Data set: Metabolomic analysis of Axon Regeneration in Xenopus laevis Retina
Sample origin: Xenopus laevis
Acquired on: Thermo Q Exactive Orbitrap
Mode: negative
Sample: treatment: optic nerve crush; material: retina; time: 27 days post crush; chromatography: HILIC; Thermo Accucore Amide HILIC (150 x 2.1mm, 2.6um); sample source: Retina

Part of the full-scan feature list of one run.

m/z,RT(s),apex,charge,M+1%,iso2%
197.8025,266,8.5e3,-,-,-
223.8491,266,8.4e3,-,-,-
231.9314,266,8.2e3,-,-,-
170.9434,266,7.7e3,-,-,-
238.9315,266,7.3e3,-,-,-
164.9265,266,7.0e3,-,-,-
384.9356,266,6.9e3,-,-,-
171.8702,266,6.4e3,-,-,-
195.8055,266,6.0e3,-,-,-
421.2269,266,5.9e3,-,-,-
179.8412,266,5.7e3,-,-,-
203.8439,266,5.7e3,-,-,-
177.8441,266,5.5e3,-,-,-
118.9296,266,5.2e3,-,-,-
146.9376,266,5.0e3,-,-,-
264.9345,266,5.0e3,-,-,-
148.9488,266,4.7e3,-,-,-
187.8603,266,4.7e3,-,-,-
126.8799,266,4.5e3,-,-,-
136.9087,266,4.3e3,-,-,-
163.8460,266,4.3e3,-,-,-
150.0412,266,4.3e3,-,-,-
129.9747,266,4.1e3,-,-,-
215.8681,266,3.9e3,-,-,-
157.8621,266,3.7e3,-,-,-
306.9192,266,3.6e3,-,-,-
332.9221,266,3.4e3,-,-,-
265.8511,266,3.4e3,-,-,-
152.8827,266,3.3e3,-,-,-
199.7994,266,3.2e3,-,-,-
110.8978,266,3.1e3,-,-,-
240.9286,266,3.0e3,-,-,-
166.0171,266,2.9e3,-,-,-
211.8304,266,2.8e3,-,-,-
119.9459,266,2.8e3,-,-,-
150.8857,266,2.7e3,-,-,-
253.8268,266,2.6e3,-,-,-
204.9436,266,2.5e3,-,-,-
258.8190,266,2.5e3,-,-,-
145.9407,266,2.4e3,-,-,-
452.9230,266,2.4e3,-,-,-
140.9170,266,2.4e3,-,-,-
135.0300,266,2.3e3,-,-,-
249.9421,266,2.3e3,-,-,-
217.8652,266,2.2e3,-,-,-
330.9639,266,2.2e3,-,-,-
172.9405,266,2.2e3,-,-,-
87.7089,266,2.2e3,-,-,-
156.8947,266,2.1e3,-,-,-
182.0219,266,2.1e3,-,-,-
166.9235,266,2.1e3,-,-,-
140.9117,266,2.0e3,-,-,-
192.9283,266,2.0e3,-,-,-
296.8902,266,1.9e3,-,-,-
176.0421,267,1.6e4,-,-,-
184.0739,267,7.1e3,-,-,-
104.9526,267,5.4e3,-,-,-
182.8960,267,4.1e3,-,-,-
199.8097,267,3.5e3,-,-,-
196.9464,267,3.4e3,-,-,-
497.7264,267,3.2e3,-,-,-
195.8164,267,3.1e3,-,-,-
154.8976,267,2.7e3,-,-,-
70.9447,267,2.7e3,-,-,-
178.0388,267,2.3e3,-,-,-
186.0710,267,2.1e3,-,-,-
602.3024,267,2.0e3,-,-,-
228.9026,267,2.0e3,-,-,-
267.9530,267,1.9e3,-,-,-
144.0342,267,1.8e3,-,-,-
96.9588,268,2.1e3,-,-,-
174.9553,269,7.5e3,-,-,-
128.8770,269,2.7e3,-,-,-
194.1028,270,6.2e3,-,-,-
256.8219,270,2.5e3,-,-,-
82.9706,275,3.1e4,-,-,-
92.0057,275,7.0e3,-,-,-
102.9556,280,1.3e4,-,-,-
174.9553,280,8.9e3,-,-,-
92.9268,280,7.1e3,-,-,-
128.9585,280,6.4e3,-,-,-
94.9238,280,6.4e3,-,-,-
84.9499,280,4.9e3,-,-,-
104.9527,280,3.8e3,-,-,-
68.9944,280,2.9e3,-,-,-
217.8652,280,2.3e3,-,-,-
789.4103,280,2.0e3,-,-,-
255.8221,281,3.8e4,-,-,-
257.8192,281,3.7e4,-,-,-
132.8668,281,3.7e4,-,-,-
161.8414,281,3.6e4,-,-,-
158.8458,281,3.1e4,-,-,-
180.9724,281,1.9e4,-,-,-
209.8333,281,1.8e4,-,-,-
170.8701,281,1.6e4,-,-,-
163.8386,281,1.6e4,-,-,-
190.9279,281,1.5e4,-,-,-
221.8521,281,1.4e4,-,-,-
259.8163,281,1.3e4,-,-,-
219.8550,281,1.3e4,-,-,-
174.0450,281,1.3e4,-,-,-
180.8990,281,1.2e4,-,-,-
196.8108,281,1.2e4,-,-,-
189.9310,281,1.0e4,-,-,-
172.8671,281,9.4e3,-,-,-
179.9021,281,8.0e3,-,-,-
171.8702,281,7.3e3,-,-,-
316.9480,281,7.2e3,-,-,-
194.1029,281,6.1e3,-,-,-
176.0421,281,6.0e3,-,-,-
223.8492,281,5.4e3,-,-,-
182.8960,281,4.4e3,-,-,-
568.2684,281,4.4e3,-,-,-
163.8461,281,3.5e3,-,-,-
231.9315,281,3.5e3,-,-,-
177.8440,281,3.4e3,-,-,-
499.7233,281,3.2e3,-,-,-
384.9357,281,3.2e3,-,-,-
160.8376,281,2.7e3,-,-,-
87.7146,281,2.4e3,-,-,-
501.7204,281,2.3e3,-,-,-
110.8979,281,1.8e3,-,-,-
82.9706,287,2.9e4,-,-,-
94.9238,287,4.7e3,-,-,-
789.3979,287,2.1e3,-,-,-
96.9588,287,2.0e3,-,-,-
161.8414,290,4.0e4,-,-,-
257.8192,290,4.0e4,-,-,-
158.8458,290,3.4e4,-,-,-
159.8443,290,2.8e4,-,-,-
193.8150,290,2.5e4,-,-,-
259.8162,290,1.3e4,-,-,-
180.8990,290,9.1e3,-,-,-
189.9309,290,8.1e3,-,-,-
164.9264,290,6.2e3,-,-,-
137.0081,290,4.7e3,-,-,-
146.9376,290,3.9e3,-,-,-
441.6813,290,3.5e3,-,-,-
231.9314,290,3.3e3,-,-,-
128.8770,290,3.1e3,-,-,-
256.8222,290,2.8e3,-,-,-
469.7125,290,2.4e3,-,-,-
154.8976,290,2.1e3,-,-,-
135.9119,290,2.0e3,-,-,-
102.9555,293,8.0e3,-,-,-
82.9528,295,2.0e4,-,-,-
169.8731,295,1.6e4,-,-,-
219.8550,295,1.1e4,-,-,-
174.9554,295,1.1e4,-,-,-
171.8702,295,9.4e3,-,-,-
187.8604,295,8.0e3,-,-,-
218.0931,295,6.9e3,-,-,-
104.9527,295,5.3e3,-,-,-
215.8681,295,4.5e3,-,-,-
107.9927,295,4.1e3,-,-,-
164.8386,295,4.0e3,-,-,-
223.8492,295,3.9e3,-,-,-
162.8345,295,3.0e3,-,-,-
242.9434,295,2.8e3,-,-,-
467.7155,295,2.3e3,-,-,-
117.9998,295,2.3e3,-,-,-
70.9447,295,2.1e3,-,-,-
134.8639,297,1.3e4,-,-,-
259.8163,297,9.7e3,-,-,-
182.8960,297,3.9e3,-,-,-
174.0450,297,3.9e3,-,-,-
441.6813,297,3.4e3,-,-,-
181.8991,297,2.9e3,-,-,-
439.6843,297,2.7e3,-,-,-
244.0956,297,2.7e3,-,-,-
129.9747,297,2.5e3,-,-,-
253.8268,297,2.2e3,-,-,-
136.9088,297,2.1e3,-,-,-
201.8015,298,3.7e4,-,-,-
180.9723,298,3.2e4,-,-,-
158.8458,298,3.0e4,-,-,-
255.8221,298,2.8e4,-,-,-
92.9267,298,2.8e4,-,-,-
161.8414,298,2.6e4,-,-,-
257.8192,298,2.6e4,-,-,-
170.8700,298,2.4e4,-,-,-
159.8443,298,2.0e4,-,-,-
190.9278,298,1.9e4,-,-,-
94.9238,298,1.8e4,-,-,-
248.9604,298,1.7e4,-,-,-
166.8324,298,1.5e4,-,-,-
180.8990,298,1.5e4,-,-,-
172.8671,298,1.3e4,-,-,-
221.8520,298,1.1e4,-,-,-
128.9585,298,1.0e4,-,-,-
134.8650,298,8.7e3,-,-,-
189.9309,298,8.6e3,-,-,-
179.9021,298,8.4e3,-,-,-
316.9480,298,6.5e3,-,-,-
170.9435,298,6.1e3,-,-,-
384.9356,298,5.4e3,-,-,-
238.9315,298,5.1e3,-,-,-
189.8574,298,4.7e3,-,-,-
265.8510,298,4.5e3,-,-,-
203.8439,298,4.2e3,-,-,-
237.8613,298,3.7e3,-,-,-
267.8482,298,3.6e3,-,-,-
118.9296,298,3.2e3,-,-,-
119.9459,298,3.1e3,-,-,-
452.9229,298,3.1e3,-,-,-
306.9191,298,2.9e3,-,-,-
150.8857,298,2.8e3,-,-,-
196.9464,298,2.7e3,-,-,-
264.9346,298,2.7e3,-,-,-
152.8828,298,2.7e3,-,-,-
157.8621,298,2.5e3,-,-,-
247.8901,298,2.4e3,-,-,-
128.8770,298,2.3e3,-,-,-
332.9221,298,2.3e3,-,-,-
160.9145,298,2.2e3,-,-,-
239.8583,298,2.1e3,-,-,-
437.6874,298,2.1e3,-,-,-
114.9887,298,2.0e3,-,-,-
258.9159,298,1.9e3,-,-,-
240.9286,298,1.8e3,-,-,-
87.7077,298,1.8e3,-,-,-
248.8870,300,1.8e3,-,-,-
162.8400,304,5.1e3,-,-,-
201.8015,312,3.0e4,-,-,-
257.8192,312,2.7e4,-,-,-
255.8220,312,2.5e4,-,-,-
158.8458,312,2.3e4,-,-,-
128.9585,312,2.2e4,-,-,-
132.8668,312,1.5e4,-,-,-
161.8415,312,1.4e4,-,-,-
190.9278,312,1.4e4,-,-,-
193.8150,312,1.4e4,-,-,-
172.8671,312,1.3e4,-,-,-
163.8386,312,1.0e4,-,-,-
92.9268,312,1.0e4,-,-,-
259.8162,312,9.3e3,-,-,-
94.9238,312,7.1e3,-,-,-
221.8520,312,5.7e3,-,-,-
219.8549,312,5.6e3,-,-,-
136.8620,312,5.6e3,-,-,-
198.8079,312,5.6e3,-,-,-
104.9526,312,5.1e3,-,-,-
162.8417,312,2.8e3,-,-,-
204.9436,312,2.7e3,-,-,-
84.9499,312,2.5e3,-,-,-
172.0872,313,4.2e4,-,-,-
82.9706,313,2.9e4,-,-,-
180.9723,313,1.4e4,-,-,-
92.0058,313,9.7e3,-,-,-
110.8978,313,7.8e3,-,-,-
105.0181,313,7.0e3,-,-,-
93.0067,313,3.6e3,-,-,-
118.9296,317,4.3e4,-,-,-
108.9008,317,1.6e4,-,-,-
120.9267,317,1.4e4,-,-,-
212.9205,317,1.2e4,-,-,-
202.8916,317,9.6e3,-,-,-
130.9565,317,8.0e3,-,-,-
286.8537,317,5.7e3,-,-,-
296.8824,317,4.7e3,-,-,-
192.8627,317,3.6e3,-,-,-
276.8249,317,3.2e3,-,-,-
268.7933,317,2.2e3,-,-,-
274.8901,317,2.1e3,-,-,-
112.8949,317,2.0e3,-,-,-
80.9736,323,3.5e4,-,-,-
137.0081,323,3.3e3,-,-,-
118.9296,328,4.3e4,-,-,-
164.8353,328,2.7e4,-,-,-
180.9724,328,2.5e4,-,-,-
132.8668,328,1.9e4,-,-,-
190.9278,328,1.8e4,-,-,-
108.9007,328,1.7e4,-,-,-
120.9267,328,1.5e4,-,-,-
196.9464,328,1.5e4,-,-,-
170.8700,328,1.5e4,-,-,-
212.9205,328,1.4e4,-,-,-
248.9605,328,1.3e4,-,-,-
102.9556,328,1.2e4,-,-,-
172.8671,328,1.1e4,-,-,-
202.8916,328,1.0e4,-,-,-
130.9566,328,9.6e3,-,-,-
180.8990,328,9.3e3,-,-,-
110.8979,328,9.2e3,-,-,-
92.0058,328,8.2e3,-,-,-
215.0324,328,6.4e3,-,-,-
264.9346,328,6.3e3,-,-,-
189.9310,328,5.8e3,-,-,-
158.8458,328,5.5e3,-,-,-
186.9175,328,5.5e3,-,-,-
136.8621,328,5.3e3,-,-,-
104.9527,328,5.3e3,-,-,-
316.9480,328,5.2e3,-,-,-
173.0906,328,5.1e3,-,-,-
296.8823,328,4.9e3,-,-,-
280.9085,328,4.6e3,-,-,-
174.9553,328,4.5e3,-,-,-
182.8960,328,3.9e3,-,-,-
146.9376,328,3.7e3,-,-,-
384.9356,328,3.7e3,-,-,-
270.8798,328,3.5e3,-,-,-
204.8887,328,3.4e3,-,-,-
92.9268,328,3.4e3,-,-,-
120.9277,328,2.9e3,-,-,-
127.0002,328,2.9e3,-,-,-
204.9436,328,2.7e3,-,-,-
260.8509,328,2.5e3,-,-,-
179.9020,328,2.3e3,-,-,-
82.9528,328,2.2e3,-,-,-
176.8887,328,2.1e3,-,-,-
194.8598,328,1.9e3,-,-,-
114.9887,328,1.8e3,-,-,-
126.8799,330,3.1e3,-,-,-
221.0527,335,3.5e3,-,-,-
89.0231,335,3.0e3,-,-,-
180.9724,341,3.9e4,-,-,-
124.0063,341,3.2e4,-,-,-
248.9604,341,1.8e4,-,-,-
196.9464,341,9.8e3,-,-,-
191.9942,341,8.3e3,-,-,-
162.8383,341,7.5e3,-,-,-
225.0613,341,7.3e3,-,-,-
264.9346,341,7.2e3,-,-,-
316.9481,341,7.2e3,-,-,-
231.0815,341,6.9e3,-,-,-
170.9435,341,6.9e3,-,-,-
215.0324,341,5.8e3,-,-,-
332.9222,341,5.4e3,-,-,-
137.0081,341,5.4e3,-,-,-
221.0526,341,5.2e3,-,-,-
157.0109,341,4.6e3,-,-,-
127.0002,341,4.4e3,-,-,-
259.9825,341,3.5e3,-,-,-
181.9653,341,2.7e3,-,-,-
262.9762,341,2.4e3,-,-,-
172.9405,341,2.3e3,-,-,-
180.9723,347,3.0e4,-,-,-
128.9585,347,2.4e4,-,-,-
124.0062,347,1.7e4,-,-,-
172.0872,347,1.0e4,-,-,-
82.9706,347,6.7e3,-,-,-
104.9526,347,4.4e3,-,-,-
196.9464,350,1.6e4,-,-,-
102.9556,350,1.3e4,-,-,-
264.9345,350,1.0e4,-,-,-
316.9480,350,9.0e3,-,-,-
105.0181,350,8.2e3,-,-,-
332.9220,350,6.4e3,-,-,-
238.9315,350,6.0e3,-,-,-
118.9296,350,4.5e3,-,-,-
231.0815,350,4.2e3,-,-,-
137.0081,350,3.6e3,-,-,-
322.8932,350,2.8e3,-,-,-
240.9285,350,2.6e3,-,-,-
120.9267,350,2.4e3,-,-,-
280.9084,350,2.3e3,-,-,-
92.9267,350,2.0e3,-,-,-
124.0063,358,2.8e4,-,-,-
248.9604,358,2.7e4,-,-,-
196.9464,358,1.5e4,-,-,-
264.9346,358,1.3e4,-,-,-
316.9480,358,1.0e4,-,-,-
170.9435,358,9.6e3,-,-,-
238.9315,358,9.6e3,-,-,-
127.0002,358,8.3e3,-,-,-
332.9221,358,8.0e3,-,-,-
157.0109,358,7.2e3,-,-,-
191.9942,358,6.5e3,-,-,-
118.9296,358,4.9e3,-,-,-
384.9356,358,4.4e3,-,-,-
80.9736,362,2.0e4,-,-,-
82.9706,362,6.9e3,-,-,-
259.9823,364,1.9e3,-,-,-
124.0063,367,1.6e4,-,-,-
384.9357,367,5.3e3,-,-,-
113.9878,367,5.2e3,-,-,-
225.0613,367,5.0e3,-,-,-
218.0932,367,4.2e3,-,-,-
254.9057,367,4.1e3,-,-,-
194.9881,367,3.7e3,-,-,-
119.0339,367,3.2e3,-,-,-
374.9069,367,2.6e3,-,-,-
230.8997,367,2.1e3,-,-,-
452.9233,367,1.9e3,-,-,-
257.9191,367,1.9e3,-,-,-
174.9553,367,1.9e3,-,-,-
248.9604,368,2.7e4,-,-,-
128.9585,368,2.2e4,-,-,-
172.0872,368,2.1e4,-,-,-
102.9556,368,1.9e4,-,-,-
170.9435,368,1.3e4,-,-,-
160.8412,368,1.2e4,-,-,-
238.9315,368,1.1e4,-,-,-
162.8382,368,1.1e4,-,-,-
89.0231,368,9.6e3,-,-,-
316.9480,368,9.1e3,-,-,-
196.9465,368,8.2e3,-,-,-
190.9279,368,8.0e3,-,-,-
264.9346,368,7.7e3,-,-,-
157.0110,368,6.7e3,-,-,-
